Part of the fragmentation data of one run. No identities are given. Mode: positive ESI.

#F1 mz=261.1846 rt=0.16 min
Peak      M/Z       height
1         261.1847  100
2         205.1238  8
3         183.1721  4
4         149.0256  16
5         142.1819  4
6         116.0544  4
7         108.8699  3
8         95.0864   3
9         89.0208   3

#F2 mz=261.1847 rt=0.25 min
Peak      M/Z       height
1         261.1844  100
2         205.1250  10
3         149.0256  25
4         135.1182  5
5         94.8563   4

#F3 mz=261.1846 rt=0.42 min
Peak      M/Z       height
1         261.1848  100
2         205.1248  6
3         163.1133  5
4         149.0235  33
5         116.0602  4
6         107.0870  4

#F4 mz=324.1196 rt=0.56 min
Peak      M/Z       height
1         194.1035  2
2         194.0557  1
3         193.0804  11
4         192.0766  100
5         184.0732  3
6         150.0661  5
7         149.0583  1
8         104.1072  2

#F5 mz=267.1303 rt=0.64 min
Peak      M/Z       height
1         267.1313  100
2         251.1067  3
3         249.0738  1
4         248.0698  3
5         245.0368  3
6         244.8885  1
7         224.1280  2
8         223.0854  4
9         219.0564  2
10        209.0969  2
11        209.0810  7
12        208.0984  1
13        207.0677  3
14        207.0147  1
15        201.0464  4
16        191.0842  3
17        179.0837  3
18        177.0571  9
19        167.0723  3
20        166.0878  3
21        163.0762  1
22        153.0564  3
23        147.0822  1
24        147.0456  1
25        137.0611  2
26        136.0635  4
27        116.0724  4
28        113.9650  2
29        109.0664  1
30        99.0449   2
31        98.0615   4
32        97.0659   1
33        95.0503   2
34        85.0660   1
35        85.0295   2
36        84.0822   3

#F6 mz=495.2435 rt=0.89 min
Peak      M/Z       height
1         269.1354  1
2         268.1345  14
3         267.1313  100
4         253.1161  2
5         252.1033  3
6         251.1000  24
7         224.1260  1
8         207.0988  1
9         167.0727  1

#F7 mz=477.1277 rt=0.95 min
Peak      M/Z       height
1         349.0800  2
2         333.0736  2
3         332.0733  11
4         331.0698  73
5         313.0590  1
6         253.1166  2
7         252.1032  4
8         251.1617  2
9         251.1001  86
10        250.1605  24
11        249.1573  100
12        222.0366  3
13        221.0332  31
14        204.0260  5
15        203.0227  64
16        185.0119  13
17        159.0327  2

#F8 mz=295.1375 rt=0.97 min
Peak      M/Z       height
1         295.1375  100
2         278.1157  2
3         253.1388  1
4         252.1318  9
5         236.1082  2
6         235.1052  13
7         234.1220  2
8         217.0783  1
9         215.0597  1
10        214.0946  3
11        205.0881  1
12        203.0245  1
13        199.0673  1
14        192.0999  2
15        180.0921  1
16        171.0855  2
17        143.1083  1
18        136.0768  1
19        125.0976  1
20        107.0872  1

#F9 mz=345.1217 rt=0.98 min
Peak      M/Z       height
1         345.1217  49
2         329.1146  1
3         329.0308  3
4         328.1149  8
5         327.1112  35
6         302.0446  5
7         285.0416  8
8         272.0341  1
9         241.0521  6
10        238.0285  4
11        235.9968  2
12        223.0448  3
13        222.0355  4
14        221.0331  46
15        218.9951  5
16        217.9838  2
17        217.0746  6
18        215.0359  1
19        204.0260  7
20        203.0226  100
21        199.0639  4
22        186.0157  2
23        185.0120  28
24        175.0051  3
25        173.9970  1
26        167.0012  2
27        159.0328  5
28        156.9946  3
29        154.9790  1
30        143.1067  1
31        141.0222  2
32        125.0962  2
33        102.0554  1

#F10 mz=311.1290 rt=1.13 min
Peak      M/Z       height
1         268.0519  1
2         253.1200  1
3         253.0980  2
4         235.0710  1
5         234.0644  23
6         234.0434  2
7         217.0609  9
8         216.0542  100
9         206.0715  1
10        198.0437  12
11        193.0656  6
12        188.0596  9
13        165.0560  1
14        138.0925  1
15        136.0774  3
16        114.0929  5
17        102.9719  3
18        84.9611   12
19        84.0456   1

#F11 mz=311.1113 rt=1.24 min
Peak      M/Z       height
1         300.9992  29
2         294.1015  32
3         253.1194  100
4         251.1069  40
5         250.0982  44
6         243.0557  32
7         225.0459  26
8         215.0613  58
9         204.0760  23
10        193.0635  29
11        182.0858  29
12        181.0851  62
13        180.9168  27
14        166.0878  48
15        165.9232  26
16        165.0554  32
17        153.8519  22
18        137.0611  26
19        136.0771  56
20        136.0630  50
21        123.0820  27
22        120.0824  39
23        111.0817  31
24        111.0456  29
25        107.0868  37
26        105.0714  26
27        102.0566  26
28        99.0453   31
29        98.0617   27
30        97.0660   37
31        95.0869   24
32        95.0501   25
33        94.0270   24
34        86.0975   40
35        84.0819   44
36        84.0455   38

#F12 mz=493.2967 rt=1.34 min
Peak      M/Z       height
1         473.4975  1
2         322.0395  1
3         269.1396  1
4         268.1346  16
5         267.1320  100
6         267.0910  3
7         250.1652  8
8         249.1572  49
9         224.1273  1
10        207.1004  1
11        151.0408  1

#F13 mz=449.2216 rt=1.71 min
Peak      M/Z       height
1         449.2214  51
2         391.1962  3
3         390.1924  22
4         389.1890  100
5         372.1612  4
6         347.1868  10
7         346.1833  45
8         331.1713  6
9         303.0868  3
10        261.1301  1
11        171.0617  3
12        166.0536  3
13        155.0686  3
14        147.0757  2
15        127.0368  2
16        123.0433  2
17        121.0642  2
18        111.0413  2
19        86.0969   6
20        85.0281   2

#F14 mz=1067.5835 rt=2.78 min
Peak      M/Z       height
1         1067.5806 100
2         772.9023  1
3         524.1249  1
4         476.0235  1
5         433.8221  1
6         381.1917  1
7         358.7538  1
8         181.0508  2
9         177.9370  1

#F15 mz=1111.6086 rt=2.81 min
Peak      M/Z       height
1         1111.6060 100
2         541.3459  1
3         181.0508  2

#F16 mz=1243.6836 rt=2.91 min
Peak      M/Z       height
1         1243.6873 100
2         905.6299  3
3         814.3495  3
4         219.2744  3
5         181.0511  3

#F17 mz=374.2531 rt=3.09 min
Peak      M/Z       height
1         311.2267  43
2         293.2160  83
3         293.1797  57
4         279.2005  44
5         275.2051  70
6         211.1723  57
7         211.1361  98
8         189.1303  47
9         165.0932  40
10        155.1088  81
11        153.0931  47
12        149.0981  52
13        147.1186  42
14        143.1069  44
15        137.0962  41
16        137.0597  42
17        135.0807  49
18        133.1030  61
19        127.1119  61
20        127.0756  46
21        125.0963  81
22        123.0806  71
23        121.1014  48
24        119.0872  43
25        111.0808  50
26        109.1015  47
27        109.0650  75
28        107.0858  85
29        105.0715  53
30        99.0444   100
31        97.0663   52
32        95.0859   65
33        95.0497   51
34        93.0713   56
35        85.0654   55
36        81.0705   47

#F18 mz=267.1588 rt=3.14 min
Peak      M/Z       height
1         267.1616  100
2         249.1525  35
3         233.1536  35
4         231.1377  28
5         210.0885  28
6         209.1172  43
7         191.1065  32
8         189.1272  31
9         183.1016  53
10        179.1064  33
11        166.0624  46
12        165.0932  26
13        163.1116  27
14        152.0832  57
15        151.0754  65
16        149.0960  29
17        147.1168  35
18        145.1012  36
19        135.0822  28
20        133.1012  33
21        123.1169  36
22        123.0806  50
23        121.1014  34
24        121.0664  24
25        119.0858  35
26        109.0651  34
27        107.0859  41
28        105.0703  31
29        105.0339  30
30        99.0445   49
31        97.0652   26
32        95.0859   38
33        95.0495   31
34        93.0703   32
35        85.0654   28
36        81.0705   39

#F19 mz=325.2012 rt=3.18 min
Peak      M/Z       height
1         325.2049  100
2         307.1961  31
3         289.1844  39
4         251.1616  53
5         181.0520  33
6         165.0911  29
7         163.1117  34
8         163.0753  66
9         161.0961  28
10        153.0910  35
11        151.1116  30
12        151.0754  35
13        149.0981  32
14        145.1030  29
15        137.0960  32
16        137.0598  79
17        135.0804  38
18        133.1029  32
19        133.0648  32
20        125.0962  47
21        123.0807  57
22        121.1014  32
23        121.0649  35
24        119.0857  35
25        111.0807  35
26        109.0651  57
27        107.0858  47
28        105.0704  28
29        99.0808   32
30        99.0444   76
31        97.0652   40
32        95.0870   45
33        95.0496   48
34        93.0703   47
35        85.0654   32
36        81.0705   33

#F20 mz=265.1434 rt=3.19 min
Peak      M/Z       height
1         265.1421  100
2         249.1481  40
3         247.1331  51
4         231.1378  29
5         229.1227  24
6         209.1203  36
7         205.1257  37
8         205.0890  31
9         191.1068  31
10        187.1118  27
11        179.1066  26
12        173.0622  27
13        165.0909  80
14        161.0983  34
15        159.1170  29
16        151.0752  46
17        149.0961  33
18        147.0803  26
19        145.1011  36
20        137.0960  30
21        135.0822  33
22        133.1030  29
23        131.0872  24
24        123.0805  44
25        121.1013  44
26        121.0650  30
27        119.0857  38
28        109.0650  47
29        107.0871  35
30        105.0702  32
31        99.0444   75
32        95.0859   38
33        95.0495   37
34        93.0703   63
35        85.0653   51
36        81.0704   27

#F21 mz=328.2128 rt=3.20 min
Peak      M/Z       height
1         295.1954  43
2         293.1797  40
3         265.1477  50
4         209.1171  45
5         183.1016  45
6         167.1068  42
7         163.1117  36
8         163.0752  37
9         155.1087  47
10        153.0911  42
11        149.0962  42
12        145.1029  36
13        139.0753  39
14        137.0961  42
15        137.0598  78
16        135.0822  37
17        133.1012  47
18        127.1135  42
19        127.0771  67
20        125.0963  79
21        125.0614  58
22        123.0807  74
23        121.1027  52
24        119.0856  46
25        111.0806  56
26        109.1014  39
27        109.0651  67
28        107.0859  81
29        105.0714  46
30        99.0445   100
31        97.0653   55
32        95.0860   91
33        95.0496   55
34        93.0703   84
35        83.0497   46
36        81.0704   80

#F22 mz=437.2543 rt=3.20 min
Peak      M/Z       height
1         437.2522  100
2         419.2482  4
3         245.1420  3
4         217.1467  5
5         165.0932  3
6         153.0930  3
7         151.0756  5
8         149.0961  4
9         147.1187  3
10        137.0977  3
11        135.0806  4
12        133.1031  3
13        133.0878  3
14        127.0771  3
15        125.0963  8
16        125.0613  3
17        123.0808  7
18        123.0454  3
19        121.1030  4
20        121.0664  4
21        119.0862  4
22        111.0819  4
23        109.0652  6
24        107.0860  7
25        105.0715  3
26        101.0611  3
27        99.0445   5
28        97.0662   4
29        95.0860   6
30        95.0497   5
31        93.0705   4
32        89.0603   4
33        85.0662   5
34        84.0822   3
35        83.0505   4
36        81.0705   5

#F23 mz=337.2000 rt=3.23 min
Peak      M/Z       height
1         337.1982  100
2         320.2245  5
3         319.1953  6
4         301.1856  4
5         297.0426  4
6         279.1563  4
7         275.0573  4
8         209.1171  11
9         175.1116  5
10        167.1089  4
11        165.0900  4
12        163.1117  4
13        153.0931  5
14        151.0752  4
15        149.0961  5
16        145.1012  4
17        137.0979  4
18        135.0804  5
19        133.1012  6
20        125.0962  5
21        125.0599  4
22        123.0806  6
23        121.1014  4
24        121.0650  4
25        119.0857  5
26        111.0809  4
27        109.0651  7
28        107.0858  6
29        105.0714  4
30        99.0444   7
31        95.0860   5
32        95.0496   6
33        93.0703   6
34        85.0661   5
35        84.0813   8
36        81.0705   5

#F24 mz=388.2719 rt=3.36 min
Peak      M/Z       height
1         307.1901  48
2         291.1958  57
3         209.1534  68
4         209.0809  60
5         181.0495  100
6         177.0546  48
7         175.0754  38
8         167.1065  38
9         167.0703  68
10        163.1119  48
11        153.0932  39
12        151.1119  41
13        143.1068  58
14        137.0598  69
15        135.0822  47
16        133.1014  36
17        127.1135  41
18        127.0772  40
19        125.0962  86
20        123.0808  50
21        123.0444  42
22        121.1013  34
23        111.0809  39
24        109.1016  40
25        109.0652  50
26        107.0858  78
27        105.0703  34
28        101.0601  47
29        99.0445   89
30        97.0663   35
31        95.0870   53
32        95.0506   48
33        93.0704   38
34        85.0653   34
35        83.0506   47
36        81.0704   45

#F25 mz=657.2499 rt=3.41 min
Peak      M/Z       height
1         447.3456  2
2         415.1467  1
3         343.1025  3
4         321.1534  1
5         283.0865  2
6         233.0846  1
7         215.0733  1
8         199.0778  2
9         199.0625  4
10        191.0730  1
11        184.0761  1
12        182.0529  11
13        181.0495  100
14        175.0779  2
15        173.0596  3
16        171.0671  1
17        167.0705  2
18        157.0648  7
19        155.0704  3
20        149.0597  9
21        147.0820  1
22        140.0484  2
23        137.0596  2
24        134.0698  1
25        133.0648  13
26        131.0492  3
27        123.0456  1
28        121.0653  1
29        108.0542  1
30        107.0495  15
31        105.0714  1
32        95.0506   2
33        85.0288   2
34        81.0712   1
35        81.0342   2
36        79.0557   1

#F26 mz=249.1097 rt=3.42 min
Peak      M/Z       height
1         233.1534  55
2         233.1209  43
3         231.1422  48
4         215.1102  50
5         205.1254  37
6         191.1094  58
7         189.1274  48
8         189.0904  40
9         187.1119  58
10        175.1117  49
11        173.0961  89
12        163.1117  49
13        161.0960  40
14        159.0804  60
15        149.0961  72
16        147.1167  49
17        145.1014  92
18        135.0805  62
19        133.1014  74
20        131.0872  76
21        125.0969  35
22        123.0807  74
23        121.1029  68
24        121.0665  60
25        119.0871  52
26        109.0651  67
27        107.0859  74
28        107.0495  100
29        105.0714  64
30        99.0445   100
31        95.0870   63
32        95.0496   54
33        93.0714   95
34        91.0557   36
35        85.0653   62
36        81.0705   62

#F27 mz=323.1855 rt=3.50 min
Peak      M/Z       height
1         323.1890  100
2         262.2167  23
3         165.0931  23
4         163.1119  24
5         161.0982  22
6         159.1167  32
7         153.0930  25
8         151.1116  29
9         151.0756  21
10        149.0961  30
11        147.1169  22
12        145.1013  24
13        137.0961  22
14        135.0803  47
15        133.1012  32
16        127.1118  24
17        125.0961  28
18        123.0806  41
19        121.1013  23
20        121.0650  22
21        119.0871  27
22        111.0807  30
23        109.1014  26
24        109.0650  37
25        107.0859  48
26        105.0703  27
27        99.0809   21
28        99.0445   43
29        97.0652   22
30        95.0859   43
31        95.0496   28
32        93.0703   40
33        91.0547   26
34        85.0653   26
35        83.0497   28
36        81.0704   45

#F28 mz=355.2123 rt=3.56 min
Peak      M/Z       height
1         355.2106  100
2         337.2082  33
3         327.1222  63
4         319.1912  77
5         301.1794  69
6         295.1013  36
7         294.2423  41
8         283.1699  37
9         203.0707  33
10        189.1147  37
11        177.1300  34
12        175.1142  35
13        175.0987  41
14        167.0703  100
15        163.1116  44
16        153.0930  36
17        151.1137  32
18        139.0752  50
19        137.0598  65
20        133.1012  35
21        127.1118  35
22        125.0962  81
23        123.0821  39
24        121.0650  32
25        111.0808  71
26        109.1028  47
27        109.0651  39
28        107.0859  59
29        99.0456   38
30        97.1017   35
31        95.0859   61
32        95.0506   34
33        93.0704   56
34        85.0653   32
35        83.0861   54
36        81.0704   55

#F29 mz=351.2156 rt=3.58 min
Peak      M/Z       height
1         351.2143  100
2         334.2405  14
3         333.2049  17
4         315.2012  8
5         293.1742  21
6         251.1295  13
7         209.1205  16
8         195.1017  8
9         183.1017  15
10        167.1065  9
11        165.0931  9
12        163.1141  8
13        151.1117  7
14        149.0962  13
15        147.1168  10
16        145.1012  7
17        137.0961  8
18        135.0822  8
19        133.1029  8
20        125.0963  10
21        125.0600  8
22        123.0821  14
23        121.1014  10
24        119.0858  11
25        111.0808  8
26        109.1028  8
27        109.0652  12
28        107.0871  16
29        105.0702  8
30        101.0602  7
31        99.0444   17
32        97.0663   7
33        95.0870   11
34        95.0496   8
35        93.0704   13
36        81.0713   9

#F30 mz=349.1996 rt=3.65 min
Peak      M/Z       height
1         349.1984  100
2         333.2119  5
3         315.1960  3
4         293.1743  4
5         209.1168  3
6         189.1274  3
7         183.1017  5
8         175.0734  3
9         171.1167  2
10        167.1067  3
11        165.0911  3
12        163.1116  2
13        159.1168  2
14        149.0981  5
15        147.1169  3
16        145.1012  3
17        139.0753  2
18        137.0978  3
19        135.0805  3
20        125.0977  6
21        123.0807  4
22        121.1029  3
23        119.0857  3
24        111.0809  3
25        109.1028  3
26        109.0653  4
27        107.0858  5
28        105.0702  2
29        101.0601  5
30        99.0445   7
31        95.0859   3
32        95.0496   2
33        93.0703   4
34        85.0653   3
35        83.0506   2
36        81.0704   3

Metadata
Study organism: Bike
Mass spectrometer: Q Exactive
Preparation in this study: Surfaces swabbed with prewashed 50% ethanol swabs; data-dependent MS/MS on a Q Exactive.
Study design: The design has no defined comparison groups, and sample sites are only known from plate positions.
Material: swab of bike, helmet or lock surface
Setting: bike and helmet surfaces
Extract: 50% ethanol swab
Data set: Wide MS Course Human Habitat Group 1
Repository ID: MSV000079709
